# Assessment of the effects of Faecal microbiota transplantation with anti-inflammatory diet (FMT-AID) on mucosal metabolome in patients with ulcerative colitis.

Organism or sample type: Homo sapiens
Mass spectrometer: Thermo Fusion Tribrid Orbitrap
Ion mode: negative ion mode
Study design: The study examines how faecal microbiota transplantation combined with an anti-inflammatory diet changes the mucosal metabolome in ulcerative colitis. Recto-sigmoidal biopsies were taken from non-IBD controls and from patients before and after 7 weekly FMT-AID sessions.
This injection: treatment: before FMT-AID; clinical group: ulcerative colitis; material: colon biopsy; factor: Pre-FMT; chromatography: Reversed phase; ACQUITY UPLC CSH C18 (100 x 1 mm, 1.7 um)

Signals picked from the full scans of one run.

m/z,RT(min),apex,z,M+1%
331.142,5.58,2.4e4,-,-
112.999,5.58,2.4e4,-,-
208.062,5.58,2.3e4,-,-
127.040,5.58,2.0e4,-,-
269.064,5.58,1.7e4,-,-
317.026,5.58,1.7e4,-,-
305.018,5.58,9.5e3,-,-
236.093,5.58,8.5e3,-,-
238.997,5.58,7.7e3,-,-
279.857,5.58,6.1e3,-,-
279.099,5.61,3.8e4,-,-
330.167,5.61,3.3e4,-,-
374.157,5.61,2.9e4,-,-
139.076,5.61,1.7e4,-,-
302.172,5.61,1.3e4,-,-
284.991,5.61,8.9e3,-,-
150.982,5.61,8.5e3,-,-
452.923,5.61,6.4e3,-,-
513.203,5.64,7.8e4,1,21
90.994,5.64,4.7e4,-,-
388.173,5.64,1.9e4,-,-
275.032,5.64,1.5e4,-,-
523.216,5.64,1.5e4,-,-
324.037,5.64,1.4e4,-,-
99.045,5.64,1.3e4,-,-
299.125,5.64,1.3e4,-,-
126.905,5.64,1.1e4,-,-
535.185,5.64,9.9e3,-,-
162.934,5.64,9.8e3,-,-
187.942,5.64,9.1e3,-,-
237.908,5.64,8.1e3,-,-
176.035,5.64,8.0e3,-,-
327.859,5.64,7.8e3,-,-
407.150,5.67,3.1e4,-,-
258.042,5.67,2.7e4,-,-
561.187,5.67,1.8e4,-,-
430.231,5.67,1.5e4,-,-
279.085,5.67,1.1e4,-,-
312.193,5.67,1.0e4,-,-
450.080,5.67,9.3e3,-,-
222.950,5.67,9.2e3,-,-
112.972,5.67,8.9e3,-,-
166.975,5.67,8.2e3,-,-
174.930,5.67,7.1e3,-,-
127.004,5.67,7.0e3,-,-
188.093,5.67,6.3e3,-,-
109.029,5.67,5.9e3,-,-
161.082,5.70,1.0e5,-,-
203.083,5.70,8.5e4,-,-
291.099,5.70,3.0e4,-,-
222.077,5.70,2.1e4,-,-
229.156,5.70,2.0e4,-,-
227.056,5.70,1.6e4,-,-
626.364,5.70,1.3e4,-,-
192.030,5.70,1.2e4,-,-
298.177,5.70,1.2e4,-,-
649.082,5.70,1.2e4,-,-
183.030,5.70,9.2e3,-,-
369.861,5.70,8.8e3,-,-
341.183,5.70,8.1e3,-,-
494.182,5.73,3.5e4,-,-
314.172,5.73,3.2e4,-,-
360.178,5.73,1.2e4,-,-
431.179,5.73,9.9e3,-,-
220.062,5.73,9.8e3,-,-
301.081,5.73,9.7e3,-,-
627.122,5.73,9.4e3,-,-
286.970,5.73,8.7e3,-,-
217.108,5.73,7.1e3,-,-
610.059,5.73,6.3e3,-,-
106.019,5.73,5.8e3,-,-
259.130,5.76,9.8e4,-,-
462.156,5.76,4.7e4,1,22
322.003,5.76,4.4e4,-,-
322.141,5.76,4.1e4,-,-
179.057,5.76,3.6e4,-,-
284.162,5.76,2.5e4,-,-
716.293,5.76,1.8e4,-,-
226.028,5.76,1.7e4,-,-
147.032,5.76,1.1e4,-,-
379.051,5.76,1.0e4,-,-
158.082,5.79,1.0e5,1,6
258.039,5.79,2.1e4,-,-
292.130,5.79,1.6e4,-,-
366.215,5.79,1.2e4,-,-
155.035,5.79,1.1e4,-,-
307.987,5.79,1.0e4,-,-
233.947,5.79,9.4e3,-,-
146.025,5.79,8.6e3,-,-
336.891,5.79,7.9e3,-,-
100.004,5.79,7.3e3,-,-
349.151,5.79,7.2e3,-,-
190.888,5.79,6.5e3,-,-
91.013,5.82,4.3e4,-,-
160.040,5.82,3.8e4,-,-
204.030,5.82,3.1e4,-,-
660.231,5.82,2.2e4,-,-
460.108,5.82,1.9e4,-,-
128.959,5.82,1.8e4,-,-
193.952,5.82,1.2e4,-,-
350.136,5.85,3.0e4,-,-
380.147,5.85,1.6e4,-,-
243.947,5.85,1.4e4,-,-
518.284,5.85,1.2e4,-,-
138.980,5.85,1.1e4,-,-
268.869,5.85,1.0e4,-,-
116.931,5.85,9.8e3,-,-
277.877,5.85,8.4e3,-,-
160.939,5.85,7.4e3,-,-
349.907,5.85,6.9e3,-,-
373.209,5.88,1.7e4,-,-
229.874,5.88,1.7e4,-,-
248.900,5.88,1.0e4,-,-
174.960,5.88,9.3e3,-,-
253.919,5.88,9.2e3,-,-
328.188,5.88,8.1e3,-,-
115.021,5.88,7.4e3,-,-
283.913,5.88,6.8e3,-,-
681.285,5.91,7.3e4,1,32
416.215,5.91,6.2e4,1,18
304.914,5.91,5.1e4,-,-
91.013,5.91,4.7e4,-,-
245.103,5.91,3.2e4,-,-
403.220,5.91,3.0e4,-,-
196.062,5.91,2.8e4,-,-
373.173,5.91,2.2e4,-,-
624.264,5.91,1.9e4,-,-
344.183,5.91,1.6e4,-,-
684.304,5.91,1.6e4,-,-
275.114,5.91,1.2e4,-,-
394.125,5.91,1.1e4,-,-
294.954,5.91,8.2e3,-,-
283.903,5.91,8.1e3,-,-
195.051,5.91,7.6e3,-,-
173.118,5.91,6.7e3,-,-
337.888,5.91,6.5e3,-,-
151.023,5.91,5.8e3,-,-
656.363,5.94,2.0e4,-,-
515.284,5.94,1.8e4,-,-
359.871,5.94,9.4e3,-,-
143.935,5.94,8.8e3,-,-
319.140,5.94,8.4e3,-,-
389.139,5.94,7.5e3,-,-
135.902,5.94,7.4e3,-,-
273.098,5.94,7.0e3,-,-
114.056,5.94,6.1e3,-,-
179.035,5.97,9.5e4,1,9
93.034,5.97,6.2e4,-,-
157.012,5.97,4.6e4,-,-
342.167,5.97,2.8e4,-,-
426.561,5.97,1.5e4,-,-
142.925,5.97,8.5e3,-,-
142.929,5.97,8.0e3,-,-
154.996,5.97,7.6e3,-,-
246.937,5.97,6.9e3,-,-
208.934,5.97,6.9e3,-,-
576.864,5.97,5.6e3,-,-
138.056,5.99,7.3e4,-,-
218.997,5.99,4.1e4,-,-
281.112,5.99,3.5e4,-,-
182.046,5.99,3.1e4,-,-
328.152,5.99,2.8e4,-,-
470.166,5.99,2.5e4,-,-
112.999,5.99,2.4e4,-,-
653.837,5.99,2.0e4,-,-
119.947,5.99,1.7e4,-,-
179.071,5.99,1.6e4,-,-
197.082,5.99,1.4e4,-,-
465.583,5.99,1.3e4,-,-
458.078,5.99,7.4e3,-,-
497.569,5.99,7.0e3,-,-
222.992,5.99,7.0e3,-,-
486.119,6.02,5.2e4,-,-
90.994,6.02,4.1e4,-,-
484.103,6.02,1.4e4,-,-
154.051,6.02,1.2e4,-,-
227.104,6.02,1.0e4,-,-
116.915,6.02,7.6e3,-,-
112.004,6.02,7.5e3,-,-
252.904,6.02,7.2e3,-,-
276.088,6.05,6.3e4,-,-
283.070,6.05,3.8e4,-,-
91.013,6.05,3.7e4,-,-
355.199,6.05,9.8e3,-,-
371.194,6.05,9.4e3,-,-
466.075,6.05,8.8e3,-,-
231.871,6.05,6.4e3,-,-
180.030,6.08,3.4e4,-,-
451.139,6.08,2.6e4,-,-
293.151,6.08,2.4e4,-,-
660.275,6.08,1.9e4,-,-
356.183,6.08,1.7e4,-,-
529.263,6.08,1.0e4,-,-
258.992,6.08,9.6e3,-,-
364.151,6.08,9.6e3,-,-
85.029,6.08,7.4e3,-,-
130.929,6.08,6.8e3,-,-
156.895,6.08,6.3e3,-,-
232.945,6.08,6.0e3,-,-
427.220,6.08,6.0e3,-,-
605.316,6.11,8.3e4,1,28
573.232,6.11,4.8e4,-,-
169.014,6.11,1.8e4,-,-
189.077,6.11,1.8e4,-,-
510.153,6.11,1.8e4,-,-
196.985,6.11,1.6e4,-,-
125.024,6.11,1.2e4,-,-
394.162,6.11,1.1e4,-,-
359.129,6.11,1.1e4,-,-
172.958,6.11,7.5e3,-,-
387.123,6.14,9.5e4,-,-
322.887,6.14,1.3e4,-,-
174.960,6.14,8.4e3,-,-
155.071,6.14,7.2e3,-,-
302.107,6.17,1.1e5,1,13
220.065,6.17,1.1e5,1,8
135.045,6.17,9.4e4,-,-
203.033,6.17,4.8e4,-,-
227.056,6.17,4.8e4,-,-
137.061,6.17,3.5e4,-,-
311.009,6.17,3.1e4,-,-
271.020,6.17,3.0e4,-,-
295.140,6.17,1.8e4,-,-
317.026,6.17,1.7e4,-,-
132.868,6.17,1.5e4,-,-
89.033,6.17,1.3e4,-,-
109.029,6.17,1.3e4,-,-
289.130,6.17,1.0e4,-,-
162.934,6.17,9.1e3,-,-
298.177,6.17,7.5e3,-,-
172.061,6.17,6.3e3,-,-
303.102,6.20,2.3e4,-,-
174.002,6.20,1.7e4,-,-
370.094,6.20,1.1e4,-,-
243.172,6.20,9.7e3,-,-
90.997,6.20,9.4e3,-,-
203.087,6.20,7.6e3,-,-
137.035,6.20,6.8e3,-,-
411.127,6.23,3.7e4,-,-
518.283,6.23,3.3e4,-,-
139.040,6.23,8.7e3,-,-
320.886,6.23,6.6e3,-,-
472.246,6.26,9.9e4,1,25
91.013,6.26,4.8e4,-,-
206.046,6.26,2.5e4,-,-
446.072,6.26,2.2e4,2,32
413.204,6.26,2.0e4,-,-
246.038,6.26,1.7e4,-,-
369.215,6.26,1.4e4,-,-
421.884,6.26,1.1e4,-,-
564.316,6.26,1.0e4,-,-
415.219,6.26,8.9e3,-,-
198.041,6.26,5.6e3,-,-
332.165,6.29,1.7e4,-,-
232.915,6.29,1.7e4,-,-
470.226,6.29,1.4e4,-,-
424.094,6.29,1.2e4,-,-
445.231,6.29,1.1e4,-,-
290.067,6.29,9.6e3,-,-
311.935,6.29,9.0e3,-,-
293.114,6.32,1.2e5,-,-
286.177,6.32,5.2e4,1,18
146.961,6.32,4.6e4,-,-
233.103,6.32,4.4e4,-,-
206.973,6.32,4.4e4,-,-
164.927,6.32,4.3e4,-,-
453.199,6.32,2.5e4,-,-
763.358,6.32,2.2e4,2,74
129.936,6.32,2.2e4,-,-
313.091,6.32,1.9e4,-,-
315.096,6.32,1.6e4,-,-
375.878,6.32,1.4e4,-,-
217.108,6.32,1.4e4,-,-
300.157,6.32,1.1e4,-,-
463.220,6.32,9.9e3,-,-
568.773,6.32,7.1e3,-,-
252.088,6.35,9.9e4,-,-
284.162,6.35,1.5e4,-,-
381.215,6.35,1.4e4,-,-
440.133,6.35,1.2e4,-,-
203.092,6.35,1.0e4,-,-
227.894,6.35,8.7e3,-,-
452.923,6.35,8.1e3,-,-
396.891,6.35,7.6e3,-,-
123.028,6.35,6.8e3,-,-
759.299,6.38,7.8e4,1,32
237.077,6.38,3.3e4,-,-
173.926,6.38,2.9e4,-,-
565.048,6.38,2.5e4,-,-
446.906,6.38,2.2e4,-,-
414.214,6.38,1.8e4,-,-
176.960,6.38,1.8e4,-,-
544.274,6.38,1.7e4,-,-
196.985,6.38,1.6e4,-,-
854.391,6.38,1.4e4,-,-
732.289,6.38,1.4e4,-,-
89.026,6.38,1.1e4,-,-
781.281,6.38,9.8e3,-,-
166.975,6.38,6.5e3,-,-
327.921,6.38,6.5e3,-,-
414.236,6.38,6.5e3,-,-
434.131,6.41,1.1e5,-,-
310.931,6.41,9.2e4,-,-
152.978,6.41,3.5e4,-,-
372.902,6.41,2.7e4,-,-
263.104,6.41,2.5e4,-,-
175.061,6.41,2.1e4,-,-
557.342,6.41,1.7e4,-,-
757.401,6.41,1.4e4,-,-
194.990,6.41,9.6e3,-,-
443.866,6.41,9.0e3,-,-
240.052,6.41,8.5e3,-,-
225.017,6.41,7.9e3,-,-
536.236,6.41,7.6e3,-,-
154.996,6.41,6.4e3,-,-
606.075,6.44,2.8e4,-,-
497.273,6.44,1.5e4,-,-
211.918,6.44,1.2e4,-,-
89.026,6.44,1.2e4,-,-
336.891,6.44,8.9e3,-,-
150.983,6.44,8.7e3,-,-
390.874,6.44,8.4e3,-,-
225.113,6.44,7.7e3,-,-
156.895,6.44,6.0e3,-,-
162.049,6.44,5.7e3,-,-
91.013,6.47,4.5e4,-,-
175.959,6.47,3.9e4,-,-
371.128,6.47,3.2e4,-,-
601.296,6.47,3.1e4,-,-
90.995,6.47,2.2e4,-,-
318.146,6.47,1.5e4,-,-
176.952,6.47,9.7e3,-,-
116.931,6.47,9.7e3,-,-
129.976,6.50,6.7e4,-,-
224.057,6.50,6.6e4,-,-
330.021,6.50,2.0e4,-,-
401.204,6.50,1.5e4,-,-
263.037,6.50,1.4e4,-,-
250.109,6.50,1.2e4,-,-
502.118,6.50,8.8e3,-,-
442.231,6.50,8.1e3,-,-
199.001,6.50,7.5e3,-,-
232.932,6.50,6.0e3,-,-
576.864,6.50,5.8e3,-,-
210.041,6.53,7.5e4,1,11
178.978,6.53,6.2e4,-,-
378.919,6.53,5.1e4,-,-
275.114,6.53,3.5e4,-,-
306.938,6.53,1.7e4,-,-
148.040,6.53,1.7e4,-,-
450.080,6.53,1.4e4,-,-
300.902,6.53,9.5e3,-,-
437.849,6.53,9.0e3,-,-
196.053,6.53,8.9e3,-,-
343.199,6.53,8.7e3,-,-
130.929,6.53,6.7e3,-,-
127.004,6.53,6.7e3,-,-
174.931,6.53,6.4e3,-,-
90.994,6.56,5.2e4,-,-
211.061,6.56,4.0e4,-,-
178.949,6.56,2.9e4,-,-
316.188,6.56,1.6e4,-,-
330.204,6.56,1.6e4,-,-
228.960,6.56,1.6e4,-,-
242.067,6.56,1.4e4,-,-
508.877,6.56,1.3e4,-,-
89.015,6.56,1.3e4,-,-
241.065,6.56,1.1e4,-,-
238.932,6.56,1.0e4,-,-
271.929,6.56,1.0e4,-,-
280.027,6.56,9.0e3,-,-
112.972,6.56,8.8e3,-,-
306.919,6.56,8.2e3,-,-
326.904,6.56,7.8e3,-,-
344.040,6.56,7.7e3,-,-
162.933,6.56,7.3e3,-,-
160.893,6.56,6.8e3,-,-
145.942,6.56,6.6e3,-,-
147.066,6.56,6.1e3,-,-
421.013,6.59,5.7e4,-,-
438.003,6.59,2.6e4,-,-
616.332,6.59,1.1e4,-,-
458.078,6.59,1.0e4,-,-
194.016,6.59,1.0e4,-,-
158.941,6.59,8.5e3,-,-
241.120,6.59,8.4e3,-,-
116.915,6.59,8.3e3,-,-
248.078,6.59,8.3e3,-,-
149.045,6.59,6.1e3,-,-
254.917,6.59,6.1e3,-,-
758.870,6.62,6.9e4,2,69
312.157,6.62,3.8e4,-,-
243.172,6.62,1.8e4,-,-
385.874,6.62,1.4e4,-,-
222.950,6.62,1.2e4,-,-
222.947,6.62,7.0e3,-,-
256.955,6.65,3.7e4,-,-
614.761,6.65,1.5e4,-,-
339.166,6.65,1.2e4,-,-
259.934,6.65,9.6e3,-,-
